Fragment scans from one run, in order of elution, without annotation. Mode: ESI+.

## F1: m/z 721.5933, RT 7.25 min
{578.6776, 0.01}; {579.5331, 0.10}; {580.5361, 1.00}

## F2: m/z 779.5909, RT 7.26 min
{361.2744, 0.08}; {362.2758, 0.10}; {387.2900, 0.45}; {388.2917, 0.65}
{389.3036, 0.05}; {390.3082, 0.09}; {392.2910, 0.27}; {393.2954, 0.23}
{418.3054, 0.11}; {419.3098, 0.07}; {511.3014, 0.05}; {580.5316, 0.04}
{637.5540, 0.06}; {638.5565, 1.00}

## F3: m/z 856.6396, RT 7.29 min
{184.0722, 0.13}; {797.5095, 0.01}; {798.6306, 0.14}; {812.6086, 0.01}
{826.6019, 0.01}; {853.9127, 0.01}; {856.6404, 1.00}

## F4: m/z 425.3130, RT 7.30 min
{55.0575, 0.01}; {162.9467, 0.12}; {184.0732, 0.02}; {240.0288, 0.04}
{261.7432, 0.02}; {262.2527, 0.04}; {262.2595, 0.04}; {264.2649, 0.10}
{285.6873, 0.02}; {402.3112, 0.01}; {404.3208, 0.05}; {416.3059, 0.17}
{416.3323, 0.04}; {425.3119, 1.00}

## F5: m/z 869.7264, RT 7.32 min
{184.0730, 0.15}; {811.6642, 1.00}; {869.7175, 0.15}

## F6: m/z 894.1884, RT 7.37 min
{221.0838, 0.06}; {460.9501, 0.04}; {534.9680, 0.10}; {549.0206, 0.04}
{594.9343, 0.10}; {608.9900, 0.04}; {668.9526, 0.22}; {683.0016, 0.12}
{757.0227, 0.18}; {771.0770, 0.11}; {845.0959, 0.19}; {859.1456, 0.39}
{877.1530, 0.23}; {894.1790, 1.00}

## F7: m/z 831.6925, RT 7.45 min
{184.0737, 0.27}; {773.6512, 0.23}; {813.6840, 0.01}; {829.0225, 0.01}
{831.6945, 1.00}

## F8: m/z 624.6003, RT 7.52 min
{59.0623, 0.33}; {327.2535, 0.22}; {338.2790, 0.03}; {463.3700, 0.35}
{548.5360, 0.12}; {589.5061, 0.86}; {624.6030, 1.00}

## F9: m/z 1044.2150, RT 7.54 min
{221.0841, 0.09}; {608.9778, 0.07}; {683.0022, 0.08}; {728.9177, 0.09}
{742.9770, 0.21}; {816.9564, 0.07}; {816.9923, 0.22}; {831.0411, 0.21}
{905.0640, 0.70}; {921.0994, 0.24}; {937.1260, 0.30}; {993.1310, 1.00}
{1009.1676, 0.77}; {1027.1661, 0.11}

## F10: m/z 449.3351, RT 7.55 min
{59.0636, 1.00}; {162.9462, 0.04}; {262.2541, 0.02}; {410.3065, 0.14}
{419.3106, 0.25}; {419.8116, 0.05}; {420.3120, 0.04}; {449.3378, 0.70}

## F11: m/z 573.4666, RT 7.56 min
{59.0637, 0.72}; {205.0865, 0.04}; {299.2611, 0.07}; {313.2766, 0.11}
{314.2729, 0.05}; {314.2847, 0.06}; {355.2919, 0.18}; {356.2738, 0.07}
{356.2951, 0.16}; {383.3133, 0.56}; {384.3157, 1.00}; {411.3422, 0.13}
{412.3511, 0.45}; {538.5071, 0.22}

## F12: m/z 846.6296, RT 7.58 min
{184.0730, 0.09}; {185.0747, 0.01}; {638.5826, 0.01}; {663.5609, 0.02}
{666.6301, 0.01}; {683.6454, 0.01}; {762.5652, 0.02}; {770.6779, 0.01}
{787.5600, 0.17}; {787.6796, 0.02}; {788.6704, 0.29}; {821.6391, 0.01}
{843.9421, 0.01}; {846.6327, 1.00}

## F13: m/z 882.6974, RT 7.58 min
{184.0731, 0.10}; {763.5622, 0.02}; {822.6572, 0.17}; {823.6166, 0.01}
{823.6486, 0.01}; {824.6486, 1.00}; {830.6416, 0.02}; {882.7018, 0.12}

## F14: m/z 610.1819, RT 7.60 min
{73.0486, 0.03}; {147.0658, 0.03}; {221.0843, 0.20}; {266.9993, 0.15}
{281.0510, 0.20}; {285.0085, 0.04}; {326.9657, 0.04}; {355.0702, 1.00}
{371.1006, 0.04}; {400.9840, 0.13}; {415.0362, 0.09}; {489.0543, 0.05}
{577.1234, 0.06}; {610.1822, 0.99}

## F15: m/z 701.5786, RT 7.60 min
{59.0637, 0.31}; {184.0737, 0.05}; {537.4052, 0.20}; {701.5853, 1.00}

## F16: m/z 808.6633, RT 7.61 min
{184.0727, 0.30}; {262.2505, 0.15}; {264.2680, 0.15}; {610.5912, 0.19}
{625.5184, 0.11}; {628.5862, 0.27}; {628.6080, 0.39}; {646.6144, 0.04}
{667.5790, 0.04}; {667.6063, 0.07}; {749.5145, 0.09}; {750.5636, 0.06}
{778.6079, 0.04}; {790.6564, 1.00}

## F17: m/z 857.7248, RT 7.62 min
{184.0733, 0.16}; {185.0818, 0.01}; {608.4861, 0.01}; {762.4945, 0.01}
{797.6378, 0.05}; {798.6265, 0.01}; {799.6640, 1.00}; {813.6786, 0.06}
{857.7147, 0.24}

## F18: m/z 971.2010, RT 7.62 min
{537.9730, 0.07}; {670.9651, 0.06}; {671.9459, 0.07}; {686.0026, 0.07}
{759.0150, 0.13}; {760.0260, 0.27}; {846.0963, 0.07}; {847.0964, 0.19}
{848.0936, 0.94}; {863.1302, 0.20}; {864.1253, 1.00}; {911.6497, 0.06}
{954.1746, 0.30}; {971.1980, 1.00}

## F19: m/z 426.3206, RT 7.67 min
{55.0569, 0.02}; {118.9166, 0.02}; {162.9466, 0.12}; {180.9609, 0.04}
{222.0241, 0.02}; {240.0305, 0.06}; {264.2672, 0.01}; {264.2762, 0.05}
{285.6884, 0.03}; {417.3161, 0.31}; {426.3189, 1.00}

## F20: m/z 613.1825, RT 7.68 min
{221.0843, 0.02}; {223.0835, 0.02}; {268.9976, 0.02}; {283.0496, 0.03}
{355.0711, 0.05}; {356.0691, 0.12}; {357.0652, 0.14}; {358.0669, 0.15}
{402.9761, 0.02}; {403.9818, 0.02}; {492.0540, 0.02}; {577.5078, 0.02}
{580.1161, 0.02}; {613.1802, 1.00}

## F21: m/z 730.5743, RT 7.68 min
{81.0711, 0.01}; {265.2566, 0.02}; {307.3022, 0.03}; {339.2874, 0.44}
{392.2926, 0.21}; {439.1930, 0.01}; {462.2887, 0.04}; {495.2710, 0.01}
{551.3179, 0.02}; {571.5342, 0.01}; {589.5533, 0.14}; {607.3835, 0.02}
{728.2405, 0.02}; {730.5688, 1.00}

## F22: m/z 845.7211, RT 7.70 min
{184.0733, 0.18}; {666.6396, 0.01}; {769.6556, 0.01}; {787.6667, 1.00}
{828.6833, 0.01}; {845.7202, 0.14}

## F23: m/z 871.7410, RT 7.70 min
{184.0728, 0.17}; {811.6529, 0.04}; {813.6807, 1.00}; {871.7348, 0.13}

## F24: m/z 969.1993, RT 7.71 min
{281.0521, 0.10}; {535.9626, 0.14}; {669.9288, 0.05}; {669.9513, 0.11}
{758.0194, 0.39}; {845.0717, 0.14}; {845.1168, 0.14}; {846.0928, 1.00}
{862.1266, 0.66}; {862.1761, 0.15}; {908.5969, 0.12}; {934.1461, 0.24}
{952.1738, 0.56}; {969.2038, 0.93}

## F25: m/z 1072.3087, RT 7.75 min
{281.0523, 0.02}; {341.0174, 0.04}; {355.0699, 0.14}; {371.1038, 0.14}
{429.0888, 0.11}; {445.1182, 0.10}; {503.1117, 0.05}; {519.1356, 0.02}
{577.1238, 0.02}; {663.4542, 0.02}; {725.1690, 0.01}; {815.2111, 0.02}
{1037.2672, 0.10}; {1072.3025, 1.00}

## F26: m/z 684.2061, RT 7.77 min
{147.0677, 0.05}; {207.0434, 0.09}; {221.0804, 0.03}; {221.0892, 0.10}
{341.0169, 0.06}; {355.0729, 0.24}; {400.9858, 0.44}; {429.0866, 0.20}
{458.9901, 0.05}; {475.0076, 0.63}; {489.0426, 0.24}; {651.1234, 0.21}
{651.1498, 1.00}; {667.1674, 0.80}

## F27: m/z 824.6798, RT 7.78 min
{184.0738, 1.00}; {641.5969, 0.16}; {652.5963, 0.12}; {765.5961, 0.29}
{776.5916, 0.16}; {813.6885, 0.64}; {822.0067, 0.06}

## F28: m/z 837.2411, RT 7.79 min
{222.0859, 0.04}; {537.9697, 0.06}; {552.0150, 0.05}; {626.0330, 0.08}
{652.5975, 0.09}; {653.6014, 0.82}; {714.1094, 0.10}; {730.1386, 0.09}
{776.5871, 0.09}; {777.5916, 1.00}; {802.1777, 0.13}; {804.1591, 0.04}
{820.1885, 0.33}; {835.6628, 0.08}

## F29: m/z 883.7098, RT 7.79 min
{184.0724, 0.09}; {413.2592, 0.02}; {493.3596, 0.02}; {640.5976, 0.03}
{764.5723, 0.05}; {764.6198, 0.05}; {823.6611, 0.31}; {823.6893, 0.11}
{824.6252, 0.03}; {824.6478, 0.08}; {825.6544, 1.00}; {825.7113, 0.02}
{846.1345, 0.02}; {849.6705, 0.03}

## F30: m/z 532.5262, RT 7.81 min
{89.0627, 0.12}; {133.0878, 0.05}; {143.0164, 0.19}; {151.0960, 0.51}
{161.0203, 0.05}; {319.2833, 0.03}; {327.2556, 0.12}; {329.2147, 0.30}
{333.2994, 0.08}; {371.2421, 0.12}; {497.3584, 0.04}; {515.3665, 0.03}
{515.4095, 0.80}; {532.5295, 1.00}

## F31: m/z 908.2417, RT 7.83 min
{221.0872, 0.06}; {281.0510, 0.04}; {355.0707, 0.12}; {371.1001, 0.06}
{445.1174, 0.04}; {475.0068, 0.04}; {534.9608, 0.04}; {608.9860, 0.06}
{623.0337, 0.06}; {697.0568, 0.18}; {785.1268, 0.42}; {801.1615, 0.48}
{891.2108, 0.07}; {908.2349, 1.00}

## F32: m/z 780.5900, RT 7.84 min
{119.0873, 0.02}; {184.0715, 0.02}; {187.1514, 0.01}; {287.2365, 0.01}
{330.2782, 0.01}; {335.3252, 0.01}; {335.3473, 0.01}; {361.2755, 0.24}
{420.3189, 0.16}; {494.3611, 0.02}; {597.4724, 0.02}; {639.5715, 0.09}
{721.4736, 0.05}; {780.5839, 1.00}

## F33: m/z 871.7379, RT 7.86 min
{184.0729, 0.13}; {811.6598, 0.02}; {813.6810, 1.00}; {871.7336, 0.17}

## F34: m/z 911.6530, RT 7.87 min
{184.0728, 0.07}; {413.2656, 0.05}; {521.3780, 0.08}; {556.3442, 0.03}
{699.0538, 0.02}; {700.0547, 0.03}; {788.1269, 0.09}; {803.1878, 0.02}
{804.1552, 0.11}; {851.6436, 0.01}; {852.6810, 0.03}; {853.6816, 0.85}
{894.1920, 0.02}; {911.6452, 1.00}

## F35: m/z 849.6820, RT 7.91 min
{266.9965, 0.01}; {281.0493, 0.01}; {341.0183, 0.01}; {355.0702, 0.04}
{356.0717, 0.03}; {371.1004, 0.04}; {372.0985, 0.03}; {429.0824, 0.01}
{430.0884, 0.02}; {445.1162, 0.02}; {446.1169, 0.02}; {666.6143, 0.07}
{790.6039, 0.18}; {849.6740, 1.00}

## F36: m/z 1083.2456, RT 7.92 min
{59.0615, 0.06}; {692.5569, 0.15}; {799.1265, 0.07}; {801.6899, 0.06}
{806.6553, 0.33}; {820.6559, 0.19}; {821.1440, 0.04}; {821.1619, 0.04}
{823.6386, 0.06}; {823.6567, 0.05}; {823.6916, 0.22}; {824.6991, 0.09}
{861.6640, 0.04}; {1083.2549, 1.00}

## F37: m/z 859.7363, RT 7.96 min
{184.0723, 0.14}; {801.6806, 1.00}; {859.7366, 0.21}

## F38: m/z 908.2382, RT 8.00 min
{221.0813, 0.10}; {281.0496, 0.08}; {355.0707, 0.10}; {429.0863, 0.07}
{474.9977, 0.09}; {549.0231, 0.06}; {608.9851, 0.20}; {623.0363, 0.07}
{697.0565, 0.20}; {697.0917, 0.06}; {785.1285, 0.62}; {801.1650, 0.92}
{891.2074, 0.24}; {908.2413, 1.00}

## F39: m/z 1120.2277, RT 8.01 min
{833.0557, 0.05}; {892.9998, 0.08}; {906.0624, 0.08}; {907.0651, 0.24}
{923.0833, 0.08}; {981.0689, 0.09}; {981.0979, 0.11}; {995.1254, 0.27}
{1069.1075, 0.05}; {1069.1504, 0.39}; {1085.1765, 0.74}; {1085.2356, 0.06}
{1103.2076, 0.05}; {1120.2198, 1.00}

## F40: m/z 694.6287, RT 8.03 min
{100.1130, 0.15}; {236.2337, 0.02}; {321.2066, 0.10}; {321.2250, 0.05}
{322.2061, 0.12}; {378.2366, 0.05}; {579.5342, 1.00}; {614.4653, 0.03}
{633.4555, 0.03}; {634.4752, 0.25}; {677.5402, 0.02}; {692.3136, 0.06}
{692.4046, 0.03}; {694.6271, 0.61}

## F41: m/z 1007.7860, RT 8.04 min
{413.2651, 0.66}; {616.5595, 0.01}; {617.5098, 1.00}; {1007.7822, 0.63}

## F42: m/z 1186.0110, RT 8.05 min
{564.4429, 0.03}; {565.4339, 0.02}; {591.4913, 0.40}; {616.5621, 0.03}
{617.5099, 1.00}; {644.5262, 0.06}; {1154.8815, 0.02}; {1186.0123, 0.48}

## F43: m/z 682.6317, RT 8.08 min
{59.0595, 0.02}; {62.0602, 0.02}; {88.0774, 0.04}; {88.1131, 0.62}
{496.2831, 0.03}; {497.2787, 0.11}; {553.3288, 0.14}; {609.3958, 0.03}
{609.4051, 0.06}; {646.6008, 0.05}; {664.5912, 0.03}; {665.4534, 0.35}
{665.5447, 0.03}; {682.6272, 1.00}

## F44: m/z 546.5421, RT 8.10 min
{151.0972, 0.39}; {155.1473, 0.06}; {156.1455, 0.12}; {333.2993, 0.09}
{347.3214, 0.05}; {355.2778, 0.17}; {356.2871, 0.39}; {357.2915, 0.56}
{384.3219, 0.36}; {385.2693, 0.09}; {385.3221, 0.41}; {529.3726, 0.12}
{529.4216, 0.05}; {546.5366, 1.00}

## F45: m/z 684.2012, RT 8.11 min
{147.0656, 0.06}; {207.0325, 0.10}; {221.0846, 0.27}; {225.0427, 0.06}
{266.9992, 0.10}; {281.0509, 0.18}; {295.1039, 0.08}; {341.0179, 0.54}
{355.0702, 0.62}; {359.0288, 0.16}; {400.9857, 0.13}; {429.0883, 1.00}
{489.0556, 0.08}; {684.2003, 0.96}

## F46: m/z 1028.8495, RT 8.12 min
{149.0232, 0.09}; {167.0298, 0.03}; {279.1578, 0.04}; {330.2816, 0.03}
{339.2892, 0.18}; {391.2842, 0.79}; {603.5339, 1.00}; {621.3143, 0.03}
{621.5485, 0.07}; {638.5698, 0.84}; {837.7070, 0.02}; {1011.7510, 0.02}
{1011.7787, 0.07}; {1028.8578, 0.13}

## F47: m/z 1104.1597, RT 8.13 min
{400.9854, 0.04}; {742.9899, 0.05}; {788.9097, 0.06}; {802.9365, 0.10}
{876.9474, 0.26}; {891.0060, 0.24}; {907.0498, 0.04}; {965.0286, 0.54}
{981.0744, 0.29}; {981.1188, 0.05}; {997.0973, 0.96}; {1069.1322, 0.21}
{1087.1339, 0.06}; {1104.1654, 1.00}

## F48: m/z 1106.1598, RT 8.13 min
{877.9740, 0.08}; {878.9641, 0.17}; {893.0076, 0.27}; {965.0223, 0.04}
{966.0359, 0.08}; {967.0306, 0.32}; {967.0690, 0.08}; {983.0517, 0.20}
{983.0912, 0.12}; {998.1069, 0.05}; {999.0875, 0.81}; {1071.1210, 0.15}
{1089.1562, 0.05}; {1106.1632, 1.00}

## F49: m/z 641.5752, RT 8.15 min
{97.1037, 0.01}; {339.2902, 0.04}; {339.3089, 0.02}; {340.2909, 0.07}
{341.2965, 0.18}; {342.3018, 0.05}; {343.3155, 0.02}; {604.5400, 0.07}
{605.5323, 0.08}; {606.5423, 1.00}; {606.6052, 0.02}; {624.5644, 0.03}
{641.5790, 0.20}

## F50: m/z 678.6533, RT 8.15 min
{59.0638, 0.18}; {263.2364, 0.06}; {379.2691, 0.05}; {379.2870, 0.24}
{381.2906, 0.07}; {381.3080, 0.10}; {440.3705, 0.03}; {489.3839, 0.05}
{580.5373, 0.18}; {601.4953, 0.06}; {618.2026, 0.12}; {661.5419, 0.16}
{678.6447, 1.00}

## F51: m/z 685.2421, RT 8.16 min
{207.0328, 0.08}; {221.0849, 0.21}; {222.0860, 0.11}; {281.0513, 0.11}
{282.0518, 0.09}; {341.0191, 0.50}; {342.0198, 0.50}; {355.0708, 0.38}
{356.0719, 0.44}; {359.0288, 0.08}; {360.0302, 0.09}; {401.9849, 0.09}
{429.0897, 0.65}; {430.0910, 1.00}

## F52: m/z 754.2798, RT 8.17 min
{88.1131, 1.00}

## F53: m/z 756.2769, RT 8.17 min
{88.1135, 1.00}; {89.1178, 0.02}; {756.2800, 0.95}

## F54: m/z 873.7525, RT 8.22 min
{184.0734, 0.15}; {815.6982, 1.00}; {873.7485, 0.16}

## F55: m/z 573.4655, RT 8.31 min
{57.0686, 0.05}; {59.0638, 0.18}; {59.0720, 0.10}; {102.1313, 0.05}
{155.1464, 0.09}; {328.2528, 0.08}; {355.2758, 0.20}; {356.2894, 0.37}
{370.3507, 0.10}; {383.3153, 0.50}; {384.3147, 1.00}; {411.3419, 0.16}
{411.3598, 0.25}; {412.3594, 0.27}

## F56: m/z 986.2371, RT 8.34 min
{373.0984, 0.03}; {670.9487, 0.05}; {670.9701, 0.03}; {759.0211, 0.05}
{759.0483, 0.03}; {773.0927, 0.06}; {847.0920, 0.14}; {861.1436, 0.10}
{862.1333, 0.04}; {863.1337, 0.08}; {878.1624, 0.07}; {879.1584, 0.33}
{969.2094, 0.06}; {986.2466, 1.00}

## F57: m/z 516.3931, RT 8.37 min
{57.0733, 0.02}; {127.1123, 0.08}; {155.1424, 0.03}; {327.2528, 0.63}
{355.2842, 1.00}; {383.3173, 0.01}

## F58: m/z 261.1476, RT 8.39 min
{98.9743, 1.00}; {99.0095, 0.06}; {99.9759, 0.09}; {140.0033, 0.21}
{141.0073, 0.25}; {158.9951, 0.19}; {159.9727, 0.04}; {160.0004, 0.23}

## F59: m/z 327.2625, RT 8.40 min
{57.0744, 0.81}; {95.0965, 0.17}; {98.9846, 0.18}; {109.0972, 0.31}
{127.1109, 1.00}; {152.0629, 0.36}; {153.0723, 0.29}; {168.0561, 0.57}
{224.9734, 0.71}; {251.0510, 0.09}; {266.9908, 1.00}

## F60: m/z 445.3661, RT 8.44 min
{125.1366, 0.05}; {137.0590, 0.03}; {185.1152, 0.18}; {186.1179, 0.04}
{305.2477, 0.06}; {333.0913, 0.09}; {417.3793, 0.23}; {427.3456, 0.17}
{445.3683, 1.00}

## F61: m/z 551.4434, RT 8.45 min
{59.0626, 0.01}; {491.3128, 0.01}; {495.2624, 0.01}; {551.4388, 1.00}

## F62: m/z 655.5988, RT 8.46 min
{59.0625, 0.53}; {264.2728, 0.34}; {356.2927, 0.38}; {381.3078, 0.16}
{382.3089, 0.15}; {384.3154, 0.22}; {410.3328, 0.18}; {521.4617, 0.14}
{550.4895, 0.56}; {620.5653, 0.43}; {637.6269, 1.00}; {637.6571, 0.27}
{638.3155, 0.15}; {653.5067, 0.15}

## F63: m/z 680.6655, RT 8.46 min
{59.0633, 0.15}; {264.2745, 0.01}; {381.3003, 0.02}; {383.3127, 0.03}
{463.3754, 0.02}; {491.4082, 0.02}; {495.2711, 0.02}; {551.3256, 0.03}
{604.6016, 0.03}; {607.3871, 0.04}; {622.6223, 0.01}; {663.4527, 0.13}
{678.4711, 0.02}; {680.6650, 1.00}

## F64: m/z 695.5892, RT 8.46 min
{59.0656, 0.16}; {74.0973, 0.09}; {264.2639, 0.06}; {295.1946, 0.07}
{368.3430, 0.05}; {370.3521, 0.05}; {580.5360, 1.00}; {604.5895, 0.11}
{622.6143, 0.14}; {632.6168, 0.06}; {635.5025, 0.11}; {653.3100, 0.05}
{654.3151, 0.26}; {654.3494, 0.09}

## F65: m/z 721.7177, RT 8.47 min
{59.0634, 0.16}; {264.2697, 0.32}; {313.1382, 0.09}; {321.2109, 0.15}
{369.3480, 0.17}; {370.3543, 0.24}; {405.3169, 0.09}; {580.5255, 0.08}
{604.5986, 1.00}; {622.6142, 0.26}; {630.6156, 0.35}; {661.4932, 0.14}
{661.5190, 0.37}; {721.7169, 0.76}

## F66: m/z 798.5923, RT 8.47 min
{113.1314, 0.04}; {149.0248, 0.19}; {167.0353, 0.07}; {184.0737, 0.02}
{261.1499, 0.04}; {279.1595, 0.07}; {351.3211, 0.01}; {390.0398, 0.01}
{391.2836, 1.00}; {408.3110, 0.05}; {798.5892, 0.06}; {798.6038, 0.04}

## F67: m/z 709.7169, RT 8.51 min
{59.0616, 0.01}; {88.1135, 0.36}; {236.2328, 0.01}; {250.2565, 0.01}
{252.2652, 0.01}; {254.2420, 0.01}; {264.2681, 0.04}; {586.5869, 0.01}
{604.6033, 0.17}; {622.6110, 0.07}; {630.6093, 0.01}; {692.4869, 0.02}
{707.4091, 0.01}; {709.7132, 1.00}

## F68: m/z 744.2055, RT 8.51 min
{221.0849, 0.03}; {281.0456, 0.15}; {295.0978, 0.02}; {341.0199, 0.09}
{341.0277, 0.05}; {341.0355, 0.06}; {355.0728, 0.02}; {369.1207, 0.06}
{415.0300, 0.10}; {415.0562, 0.15}; {429.0753, 0.03}; {429.0935, 0.01}
{503.1251, 0.03}; {744.2056, 1.00}

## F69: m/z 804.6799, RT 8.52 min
{184.0726, 0.12}; {369.3507, 0.06}; {401.2867, 0.02}; {413.2660, 0.26}
{414.2686, 0.22}; {414.2961, 0.03}; {505.3847, 0.01}; {531.3885, 0.02}
{646.5521, 0.02}; {742.5562, 0.03}; {744.5101, 0.05}; {744.5761, 0.01}
{787.6341, 0.03}; {804.6783, 1.00}

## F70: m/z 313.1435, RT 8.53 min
{55.0572, 0.02}; {91.0571, 1.00}; {149.0236, 0.98}; {205.0921, 0.20}
{313.1391, 0.10}

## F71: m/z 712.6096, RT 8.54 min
{88.1139, 0.03}; {147.9622, 0.01}; {189.1714, 0.02}; {267.2734, 0.07}
{339.2899, 0.17}; {369.3465, 0.19}; {411.3033, 0.11}; {413.3242, 0.04}
{439.3601, 0.03}; {605.5527, 0.22}; {677.5674, 1.00}; {677.6150, 0.03}
{695.5910, 0.04}; {712.6025, 0.79}

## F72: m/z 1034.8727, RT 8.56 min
{307.2836, 0.01}; {308.2968, 0.03}; {310.3004, 0.02}; {413.2653, 0.10}
{588.5513, 0.01}; {612.5114, 0.03}; {614.5739, 0.03}; {644.5915, 1.00}
{645.3690, 0.01}; {744.3987, 0.01}; {974.6233, 0.03}; {974.7102, 0.02}
{1017.7941, 0.11}; {1034.8660, 0.50}

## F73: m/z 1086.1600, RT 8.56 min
{221.0825, 0.03}; {534.9680, 0.02}; {608.9933, 0.02}; {668.9565, 0.04}
{742.9702, 0.04}; {757.0159, 0.02}; {788.8833, 0.03}; {802.9386, 0.04}
{876.9576, 0.12}; {891.0065, 0.06}; {965.0268, 0.42}; {1053.1008, 0.58}
{1069.1305, 0.43}; {1086.1584, 1.00}

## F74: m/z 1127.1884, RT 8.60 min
{59.0618, 0.11}; {59.0809, 0.04}; {88.1113, 0.02}; {628.5984, 0.49}
{630.6323, 0.06}; {654.6271, 0.35}; {670.6031, 0.12}; {670.6288, 0.12}
{735.7200, 0.31}; {736.7249, 0.38}; {1127.1847, 1.00}

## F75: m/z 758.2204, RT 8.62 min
{147.0654, 0.11}; {207.0322, 0.09}; {221.0844, 0.27}; {281.0504, 0.60}
{295.1029, 0.10}; {299.0617, 0.28}; {326.9659, 0.11}; {341.0171, 0.38}
{355.0698, 0.46}; {359.0284, 0.12}; {415.0359, 0.40}; {429.0875, 0.65}
{503.1057, 0.79}; {758.2181, 1.00}

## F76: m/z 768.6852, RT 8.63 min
{88.1132, 0.27}; {184.0707, 0.25}; {281.0532, 0.01}; {282.2776, 0.08}
{283.2853, 0.05}; {286.0559, 0.01}; {310.3098, 0.11}; {579.5339, 0.11}
{579.5543, 0.02}; {627.5422, 0.12}; {686.6199, 0.23}; {768.6808, 1.00}

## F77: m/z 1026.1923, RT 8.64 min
{221.0840, 0.05}; {534.9693, 0.02}; {594.9342, 0.04}; {608.9880, 0.05}
{668.9543, 0.02}; {683.0057, 0.05}; {728.9201, 0.08}; {742.9726, 0.12}
{816.9911, 0.22}; {831.0435, 0.09}; {905.0629, 0.49}; {993.1333, 0.54}
{1009.1636, 0.18}; {1026.1898, 1.00}

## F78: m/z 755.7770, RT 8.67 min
{88.1133, 0.66}; {365.1401, 1.00}; {617.3369, 0.18}; {668.6392, 0.47}
{670.5967, 0.70}; {695.5792, 0.38}

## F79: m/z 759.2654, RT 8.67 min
{221.0847, 0.28}; {281.0521, 0.90}; {282.0527, 0.61}; {299.0626, 0.22}
{341.0187, 0.42}; {342.0193, 0.37}; {355.0706, 0.38}; {356.0711, 0.35}
{415.0371, 0.30}; {416.0387, 0.36}; {429.0892, 0.50}; {430.0909, 0.63}
{503.1079, 0.53}; {504.1088, 1.00}

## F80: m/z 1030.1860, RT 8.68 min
{221.0849, 0.02}; {730.9224, 0.02}; {731.9329, 0.02}; {746.9639, 0.03}
{819.0047, 0.03}; {820.0007, 0.02}; {820.9839, 0.08}; {835.0463, 0.04}
{908.0616, 0.04}; {909.0611, 0.25}; {997.1281, 0.37}; {1013.1389, 0.03}
{1013.1715, 0.09}; {1030.1871, 1.00}

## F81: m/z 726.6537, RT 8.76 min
{88.1123, 1.00}; {165.0902, 0.39}; {235.0905, 0.13}; {358.2144, 0.20}
{369.3558, 0.13}; {370.3588, 0.15}; {371.3522, 0.37}; {611.5466, 0.30}
{685.4369, 0.36}; {685.5817, 0.27}; {691.5953, 0.18}; {691.6462, 0.18}
{709.6226, 0.43}; {709.6637, 0.18}

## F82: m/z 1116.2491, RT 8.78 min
{221.0841, 0.03}; {742.9752, 0.04}; {816.9897, 0.05}; {831.0375, 0.05}
{905.0630, 0.12}; {979.0843, 0.07}; {993.1041, 0.06}; {993.1390, 0.15}
{1009.1641, 0.10}; {1067.1511, 0.05}; {1081.2150, 0.02}; {1083.1868, 0.03}
{1099.2150, 0.18}; {1116.2428, 1.00}

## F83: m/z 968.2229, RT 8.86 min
{221.0881, 0.03}; {281.0487, 0.02}; {355.0610, 0.04}; {550.9995, 0.03}
{684.9899, 0.03}; {758.9996, 0.02}; {773.0800, 0.08}; {847.0775, 0.05}
{847.0972, 0.05}; {880.7068, 0.02}; {935.1569, 0.39}; {951.2057, 0.05}
{965.0964, 0.03}; {968.2242, 1.00}

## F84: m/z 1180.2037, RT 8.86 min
{880.9599, 0.06}; {895.0109, 0.04}; {967.0272, 0.08}; {968.0316, 0.10}
{969.0309, 0.28}; {1055.1034, 0.08}; {1056.1001, 0.12}; {1057.1008, 0.77}
{1071.1304, 0.06}; {1072.1318, 0.13}; {1073.1327, 0.86}; {1145.1724, 0.29}
{1163.1704, 0.22}; {1180.2078, 1.00}

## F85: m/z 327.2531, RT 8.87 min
{57.0729, 0.14}; {98.9858, 0.03}; {99.0824, 0.03}; {109.1029, 0.05}
{127.1128, 0.17}; {152.0611, 0.01}; {153.0664, 0.02}; {168.0561, 0.07}
{215.0219, 0.06}; {224.9791, 0.16}; {233.0368, 0.04}; {266.9892, 0.12}
{267.0082, 0.08}; {327.2515, 1.00}

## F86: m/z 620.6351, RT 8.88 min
{81.0688, 0.01}; {230.2475, 0.06}; {266.2822, 0.23}; {272.9319, 0.02}
{284.2909, 0.04}; {325.3118, 0.01}; {354.3718, 0.09}; {422.2144, 0.02}
{602.6168, 0.41}; {603.5799, 0.01}; {620.6301, 1.00}

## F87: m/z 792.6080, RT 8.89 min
{88.1126, 0.11}; {102.1299, 0.01}; {385.2657, 0.01}; {603.5469, 0.01}
{607.5479, 0.01}; {672.6349, 0.01}; {732.6326, 0.02}; {733.6288, 0.02}
{774.5311, 0.01}; {775.6038, 0.01}; {792.6002, 1.00}

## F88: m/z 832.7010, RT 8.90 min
{184.0724, 0.13}; {397.3779, 0.01}; {491.3112, 0.01}; {514.3541, 0.01}
{521.4659, 0.01}; {573.4796, 0.01}; {575.5025, 0.01}; {577.5262, 0.01}
{770.5654, 0.01}; {770.5961, 0.03}; {772.5734, 0.02}; {772.6072, 0.02}
{815.6729, 0.01}; {832.7073, 1.00}

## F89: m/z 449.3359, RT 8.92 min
{58.8900, 0.04}; {59.0630, 1.00}; {59.0852, 0.03}; {449.3360, 0.70}

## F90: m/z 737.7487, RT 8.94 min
{88.1134, 0.44}; {264.2669, 0.05}; {282.2780, 0.01}; {614.6222, 0.02}
{632.6322, 0.22}; {650.6422, 0.09}; {702.5724, 0.01}; {720.5931, 0.01}
{735.2256, 0.01}; {735.3624, 0.01}; {737.7481, 1.00}

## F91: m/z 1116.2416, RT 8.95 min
{221.0823, 0.04}; {742.9717, 0.04}; {816.9899, 0.08}; {831.0389, 0.03}
{891.0193, 0.02}; {905.0594, 0.21}; {979.0818, 0.06}; {993.1283, 0.27}
{1009.1639, 0.29}; {1067.1508, 0.05}; {1081.2026, 0.11}; {1083.1919, 0.03}
{1099.2051, 0.12}; {1116.2375, 1.00}

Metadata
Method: positive mode
Run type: pooled QC
Dataset: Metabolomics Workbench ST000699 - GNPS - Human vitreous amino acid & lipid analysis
